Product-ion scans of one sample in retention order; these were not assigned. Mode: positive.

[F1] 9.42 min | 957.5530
strong (>30%): 957.552
medium (5-30%): 955.592 655.332 656.348 954.555 955.458 309.240 631.513 807.823 535.294 939.367 273.970 249.193 764.896 599.406 680.541 705.364 755.501 908.148 226.944 545.287 730.631

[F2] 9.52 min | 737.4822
strong (>30%): 737.481
medium (5-30%): 469.282 226.951 735.486 598.407 430.916 470.294 734.608 559.441 684.394 557.429
weak (<5%): 652.533 664.613 454.341 244.077 702.856 709.446 121.101 137.011 408.241 733.511 241.070

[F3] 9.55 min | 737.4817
strong (>30%): 737.480
medium (5-30%): 469.276 509.263 236.153 226.947 597.407 735.481 474.381 336.157 510.270 708.948 562.497 339.306 200.947 407.321 143.190 151.006 502.350 560.443 358.197 474.422 477.344

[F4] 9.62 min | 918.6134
strong (>30%): 918.609
medium (5-30%): 915.503 871.734 916.585 536.893 466.542 906.726 389.441 304.900 851.443 157.105 199.137 226.952 391.368 648.862 785.866 868.898 636.826 848.532 167.175 286.233 610.862

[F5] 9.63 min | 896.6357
strong (>30%): 572.523 554.507 282.277 573.528 574.532
medium (5-30%): 536.497 524.600 252.262 264.267 226.959 288.920 506.496 555.518 735.621 485.395 138.134 531.832 78.099 122.106 556.517 270.973 189.806

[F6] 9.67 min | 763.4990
strong (>30%): 763.497
medium (5-30%): 467.258 306.902 761.580 695.969 643.321 729.490 293.168 495.289 627.812 424.903 379.051 425.888 180.079 277.280 469.284 601.451 135.077 216.919 203.125 420.875 562.826

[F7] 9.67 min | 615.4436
strong (>30%): 615.442
medium (5-30%): 571.295 226.948 232.066 280.168 190.123 522.341 142.935 612.423 188.107 172.116 613.497 425.400 599.620 612.349 165.163 369.314 613.410 550.990 613.635
weak (<5%): 613.354 613.564

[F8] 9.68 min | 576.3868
strong (>30%): 576.387
medium (5-30%): 573.395 565.393 442.862 439.730 574.374 574.445 529.305 210.920 265.166 171.016 175.124 379.768 542.844 561.429 156.995 574.503 177.118 195.007 444.848 572.380 573.023

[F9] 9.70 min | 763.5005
strong (>30%): 763.496
medium (5-30%): 509.279 226.950 492.881 761.486 522.599 174.935 165.097 624.640 645.444 760.518 181.154 393.300 669.140 389.115 288.927 289.923 258.231 524.413 625.545 666.470 303.082

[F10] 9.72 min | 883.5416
strong (>30%): 883.538
medium (5-30%): 629.312
weak (<5%): 657.348 722.488 630.322 658.345 658.397 721.484 881.547 467.266 226.949 836.752 306.902 356.173 520.449 880.654 567.302 498.908 777.501 659.353 158.972 664.191

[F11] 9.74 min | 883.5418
strong (>30%): 883.539
medium (5-30%): 629.320 657.345
weak (<5%): 630.317 467.269 347.108 880.543 881.581 362.933 226.951 658.348 868.377 211.942 586.361 722.479 604.309 880.737 574.550 880.454 816.189 568.355 608.868

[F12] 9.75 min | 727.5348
strong (>30%): 727.535
medium (5-30%): 688.534 724.613 687.518 251.208 473.373 266.884 639.753 689.511 706.527 503.411 291.192 449.091 314.279 345.127 388.844 628.182 111.109 252.880 687.715 125.091 284.234

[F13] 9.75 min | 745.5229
strong (>30%): 745.520
medium (5-30%): 743.511 561.455 267.163 415.195 200.950 574.235 311.260 343.269 659.542 278.292 625.108 299.256 332.154 562.471 489.253 597.488 175.111 313.306 141.118 469.169 494.546

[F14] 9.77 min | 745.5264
strong (>30%): 745.523
medium (5-30%): 561.455
weak (<5%): 226.953 743.517 562.464 743.573 311.261 741.616 325.242 406.831 390.813 712.944 305.203 579.454 466.544 135.114 522.610 544.335 581.419 680.157 216.138 222.107

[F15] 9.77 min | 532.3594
strong (>30%): 532.358
medium (5-30%): 226.952 315.247 364.223 380.277 199.100 476.348 283.228 264.160 445.295 276.158 530.536 530.383 298.272 175.140 394.173 229.741 362.284 501.832 521.392 359.151 398.810

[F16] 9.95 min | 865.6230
strong (>30%): 865.618
medium (5-30%): 583.268 234.172 613.221 660.818 471.115 594.902 864.048 226.948 863.561 728.771 288.910 529.810 767.372 243.122 345.004
weak (<5%): 765.325 391.852 313.284 301.190 189.020 521.359

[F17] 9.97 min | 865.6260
strong (>30%): 865.622
weak (<5%): 794.467 592.808 660.793 430.914 226.954 863.407 798.798 767.346 605.538 833.630 312.922 466.143 303.252 182.927 617.236 787.297 250.099 325.108 467.515 820.437 320.864

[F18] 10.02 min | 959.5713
strong (>30%): 959.578
medium (5-30%): 226.952 705.348 797.511 640.463 430.912 955.548 956.599 655.393 655.330 656.344 894.370 158.967 311.140 348.905 658.340 956.717 957.602 847.693 912.304 123.118 350.219

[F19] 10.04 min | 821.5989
strong (>30%): 821.594
weak (<5%): 226.948 819.506 653.672 817.486 818.650 289.929 591.489 362.922 818.479 642.812 792.535 791.955 650.993 411.166 403.210 574.512 818.603 171.055 467.355 472.909 273.094

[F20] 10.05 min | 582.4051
strong (>30%): 582.402
medium (5-30%): 579.498 173.149 466.323 566.482 158.962 362.948 226.949 374.882 286.257 299.221 324.129 442.866 538.591 243.949 446.872 573.415 232.088 242.939 482.816 579.328 107.086

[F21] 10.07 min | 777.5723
strong (>30%): 777.571
weak (<5%): 226.948 430.916 473.302 521.614 312.261 716.392 774.597 775.603 243.955 442.867 311.266 607.543 706.570 336.266 484.261 661.973 738.973 774.728 251.170 305.172 510.245

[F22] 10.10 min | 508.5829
strong (>30%): 508.581
medium (5-30%): 413.276 142.937 184.892 333.066 505.594 226.956 238.902 171.123 256.303 240.959 360.321 442.876 395.775 494.007 506.547 439.118 505.151 371.165 394.157 505.490 237.112

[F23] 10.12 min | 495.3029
strong (>30%): 495.298
medium (5-30%): 226.951 492.541 294.938 360.325 381.797 440.132 430.651 492.879 273.799 299.734 428.362 430.919 251.843 421.510 293.169 442.009 489.430 403.826 271.315 288.985 380.810

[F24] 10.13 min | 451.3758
strong (>30%): 451.379
medium (5-30%): 414.268 413.273 183.099 149.126 327.693 347.854 107.970 414.304 274.151 417.397 449.354 226.953 188.980 200.950 415.171 274.715 301.156 449.294

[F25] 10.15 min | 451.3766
strong (>30%): 451.374
medium (5-30%): 413.267 184.892 383.167 448.021 449.269 227.952 291.141 371.165 256.265 414.296 449.224

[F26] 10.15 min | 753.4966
strong (>30%): 753.490 751.531
medium (5-30%): 413.265 749.513 709.500 398.206 414.277 632.269 601.645 405.231 224.182 319.338 207.219 447.928 712.419 697.815 226.947 750.629 750.853 751.621 346.037 495.423

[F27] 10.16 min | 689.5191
strong (>30%): 689.517
weak (<5%): 686.582 226.949 687.481 687.136 685.573 524.486 687.614 684.555 605.523 217.143 282.280 686.447 146.886 190.129 685.497 627.858 429.334 685.832 420.878 214.156 121.105

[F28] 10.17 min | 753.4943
strong (>30%): 753.490 751.531
medium (5-30%): 689.515 226.957 413.263 711.374 425.396 430.911 305.249 93.070 148.126 242.906 277.142 347.787 251.237 578.211 690.383 243.027 652.879 710.488 219.171 721.536

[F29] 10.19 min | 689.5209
strong (>30%): 689.519
weak (<5%): 687.480 687.570 687.095 172.124 552.806 554.852 236.154 332.822 649.142 346.795 415.228 472.897 522.652 567.251 238.151 614.416 420.879 308.299 557.035 685.572 175.074

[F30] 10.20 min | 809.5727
strong (>30%): 809.570
medium (5-30%): 807.524 563.464 564.471 251.202 497.310 731.514 226.949 188.916 415.163 314.297 566.900 148.124 239.241 622.410 325.313 428.164 204.029 569.329 586.410 308.936 313.279

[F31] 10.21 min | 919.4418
strong (>30%): 851.453 852.461 919.429 226.954 583.244 232.921 917.620 677.971 917.465 608.874 237.155 787.833
medium (5-30%): 854.594 578.833 853.487 362.913 791.004 916.096 567.237 647.247 121.103 635.899

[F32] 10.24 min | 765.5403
strong (>30%): 765.546
medium (5-30%): 226.953 763.504 362.932 498.376 762.615 495.297 430.917 522.598 566.887 365.009 493.263 186.777 451.380 185.048 243.079 301.169 319.039 426.748 469.275 693.457 202.952

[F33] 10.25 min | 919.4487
strong (>30%): 226.950 851.487 788.514 852.457 158.966 583.261 851.442 919.438 286.985 522.593 491.307 573.143 372.212 455.377 543.002 362.959 591.510 673.503 441.983 196.093 543.140 657.432

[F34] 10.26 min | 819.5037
strong (>30%): 819.508
medium (5-30%): 817.513 543.289 226.952 430.921 517.272 326.121 776.300 797.505 754.698 285.030 101.061 563.460 776.511 743.498 589.478
weak (<5%): 540.927 141.055 788.051 317.250 815.502 358.227

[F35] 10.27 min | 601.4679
strong (>30%): 601.466
medium (5-30%): 142.940 557.314 558.322 190.122 226.954 538.333 134.101 247.900 285.242 384.828 252.886 398.893 486.826 158.965 580.477 586.626 253.114 326.879 557.800 599.410
weak (<5%): 252.269

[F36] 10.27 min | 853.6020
strong (>30%): 853.599 851.459
medium (5-30%): 226.951 789.507 583.253 584.255 585.253 629.481 301.207 430.909 310.835 261.894 817.594 242.922 270.996 737.302 708.879 714.802 851.590 184.102 314.089 330.025

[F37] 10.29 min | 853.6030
strong (>30%): 853.602 851.463
medium (5-30%): 226.952 291.199 851.588 719.482 647.865 474.288 807.632 306.892 651.853 330.018 340.334 337.172 351.214 837.491 164.921 430.913 317.208 850.643 260.896 372.832

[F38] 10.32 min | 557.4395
strong (>30%): 557.440
medium (5-30%): 554.382 555.350 555.472 481.213 441.816 184.889 553.891
weak (<5%): 158.960 555.161 219.035 341.358 227.244 434.894 409.473 147.002 226.954 389.272 552.922 554.875 555.311 555.408

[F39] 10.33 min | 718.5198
strong (>30%): 715.458 716.464 226.946 180.095 716.549 229.045 715.539 232.774 232.910 635.471 714.468 494.560 294.934 126.941 707.110 684.332 700.452 437.359 442.869 552.468 164.925 252.876

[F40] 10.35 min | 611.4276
strong (>30%): 611.421
medium (5-30%): 608.597 608.493 288.204 310.231 373.211 609.478 227.910 438.325 507.555 582.468 543.787 576.383 251.249 600.440 337.932 306.885 479.093 252.867 270.119 608.388 226.948

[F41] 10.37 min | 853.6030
strong (>30%): 853.602
medium (5-30%): 851.441 226.951 789.506 326.818 583.264 719.487 158.961 850.630 629.467 851.552 233.911 619.502 232.913 268.969 322.872 789.810 331.125 750.470 294.929 337.164 601.777

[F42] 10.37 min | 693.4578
strong (>30%): 693.450
medium (5-30%): 690.524 689.512 622.418 691.791 467.265 498.497 691.538 216.934 690.776 685.894 690.964 288.924 203.051 651.368 310.858 385.406 498.917 626.297 439.251 672.485 384.383

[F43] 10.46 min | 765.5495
strong (>30%): 765.547
medium (5-30%): 498.897 226.950 430.918
weak (<5%): 695.456 763.498 762.611 681.538 763.972 566.894 509.266 762.827 497.308 587.466 362.928 761.573 353.961 388.884 547.498 291.207 762.564 677.876

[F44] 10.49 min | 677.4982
strong (>30%): 677.498
medium (5-30%): 226.952
weak (<5%): 551.355 472.911 674.469 674.510 577.689 397.670 641.431 269.148 539.336 306.893 177.122 675.493 263.116 646.967 414.247 641.935 142.942 642.364 200.951 447.040

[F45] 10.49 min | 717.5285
strong (>30%): 717.530 715.453 515.907 381.167 226.949
medium (5-30%): 536.492 243.113 465.238 514.263 494.307 420.276 446.817 470.282 262.248 280.092 549.548 662.357 142.935 371.234 697.607 243.946 585.893

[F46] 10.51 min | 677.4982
strong (>30%): 677.495
medium (5-30%): 675.449 226.948
weak (<5%): 145.051 249.162 581.695 674.612 267.893 268.841 591.495 308.295 675.328 361.353 186.087 675.659 109.100 199.083 318.002 636.431 292.290 414.194 420.268

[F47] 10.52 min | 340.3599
strong (>30%): 340.357
medium (5-30%): 158.966 134.020 255.250 338.341 278.080 310.739 307.775 254.249 306.059 254.274 338.119

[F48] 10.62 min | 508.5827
strong (>30%): 508.579
medium (5-30%): 506.463 226.949 142.936 506.561 505.856 394.397 111.117 125.133 308.886 283.228 503.705 277.824 446.908 414.794 441.306 466.138 142.954 370.888 430.439 469.353 506.519

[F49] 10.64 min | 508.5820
strong (>30%): 508.580
medium (5-30%): 320.936 437.192 262.876 277.141 374.897 142.936 459.881 188.864 296.336 445.328 505.458 506.551 184.891 256.297 161.979 506.461 325.276 370.869 44.923 164.035
weak (<5%): 372.963

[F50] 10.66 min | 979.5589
strong (>30%): 911.576 912.575 913.581
medium (5-30%): 226.949 362.925 634.878 629.319 430.919 977.648 720.579 933.570 704.862 657.343 979.557 347.100 162.017 912.767 447.895 976.493 498.904 771.507 255.208

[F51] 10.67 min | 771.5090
strong (>30%): 771.504 226.952
medium (5-30%): 498.902 158.963 493.276 430.917 634.874 494.277 164.916 767.561 704.461 681.538 157.167 228.965 702.871 768.595 682.510 695.583 145.056 362.921 185.035 305.162

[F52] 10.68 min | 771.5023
strong (>30%): 771.501
medium (5-30%): 362.923 498.901 768.601 430.915 566.886 226.949 769.609 519.284 634.867 158.964 313.271 768.527 636.429 493.273 499.906 491.263
weak (<5%): 521.295 637.406 695.589 701.278 769.453

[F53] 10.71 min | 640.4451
strong (>30%): 640.442
medium (5-30%): 637.428 638.422 638.685 638.483 359.263 636.431 571.329 572.757 633.004 217.990 272.055 398.165 371.172 396.214 638.333 226.954 502.977 189.030 193.124 574.897 316.197

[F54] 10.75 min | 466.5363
strong (>30%): 466.532
medium (5-30%): 362.924 214.257
weak (<5%): 463.279 270.311 288.977 215.254 227.958 284.821 226.952 464.296 311.198 424.148 158.966 387.161 224.229 423.292 463.502 214.108 270.812 428.220

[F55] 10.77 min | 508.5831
strong (>30%): 508.579
medium (5-30%): 226.954 162.943 285.248 506.483 492.503 254.277 262.868 453.789 455.504 464.498 215.030 351.116 270.314 413.287 228.015 503.022 307.890 439.152 506.331 378.064 415.775

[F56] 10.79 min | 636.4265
strong (>30%): 636.425 226.950
medium (5-30%): 430.915 158.963 634.415 362.932 142.942 633.470 498.900 633.417 634.478 438.224 164.924 550.655 634.650 272.194 417.291 112.049 214.153 146.113 243.179 420.710

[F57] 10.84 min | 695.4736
strong (>30%): 695.470
medium (5-30%): 692.491 692.508 691.505 693.454 226.950 680.536 518.486 693.516 693.591 681.558 262.247 244.872 692.625 552.817
weak (<5%): 310.851 693.374 171.078 493.103 675.440 226.898 466.859

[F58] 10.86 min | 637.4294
strong (>30%): 226.950 634.403 430.911 637.424 362.925 635.410
medium (5-30%): 439.237 431.907 498.894 530.569 379.194 573.442 311.314 478.534 571.353 308.305 361.182 158.961 404.917 255.230 296.853 595.969

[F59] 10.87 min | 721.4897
strong (>30%): 721.486
medium (5-30%): 467.261 718.819 495.296
weak (<5%): 719.814 226.951 718.542 283.226 158.973 497.308 719.497 474.369 719.425 275.187 468.263 243.089 685.422 191.178 446.883 717.468 633.501 146.120

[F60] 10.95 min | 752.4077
strong (>30%): 709.381 711.381 710.386 712.385
medium (5-30%): 226.950 500.407 713.392 680.444 694.359 301.225 748.871 252.883 413.248 313.265 445.258 629.509 388.308 148.001 695.390 653.552 507.180 546.642

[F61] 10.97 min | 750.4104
strong (>30%): 709.381 711.384 710.382
medium (5-30%): 712.385 747.632 460.399 693.341 747.854 746.841 226.950 747.568 748.636 747.516 680.453 461.400 713.387 694.356 244.939 748.848 708.796 748.511 158.960

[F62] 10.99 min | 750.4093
strong (>30%): 709.380 711.380 710.383
medium (5-30%): 712.378 746.632 460.395 747.633 713.374 693.344 747.542 748.633 746.599 746.620 694.368 226.951 498.892 746.849 335.266 335.295 390.832 674.559 748.425

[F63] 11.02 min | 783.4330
strong (>30%): 783.428
medium (5-30%): 555.216 226.950 648.421 781.556 561.445 718.415 649.425 650.440 356.263 746.930 595.363 640.951 702.880 634.412 779.579 301.134 531.258 781.024 242.927 719.420 151.098

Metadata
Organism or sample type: Cyanobacteria
MS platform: maXis
Preparation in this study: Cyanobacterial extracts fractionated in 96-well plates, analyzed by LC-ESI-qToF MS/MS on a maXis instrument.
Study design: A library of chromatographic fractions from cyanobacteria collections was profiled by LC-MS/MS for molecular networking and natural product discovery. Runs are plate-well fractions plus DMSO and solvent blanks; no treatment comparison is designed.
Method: LC-ESI-qToF MS/MS, maXis
Project: Cyanobacteria
Accession: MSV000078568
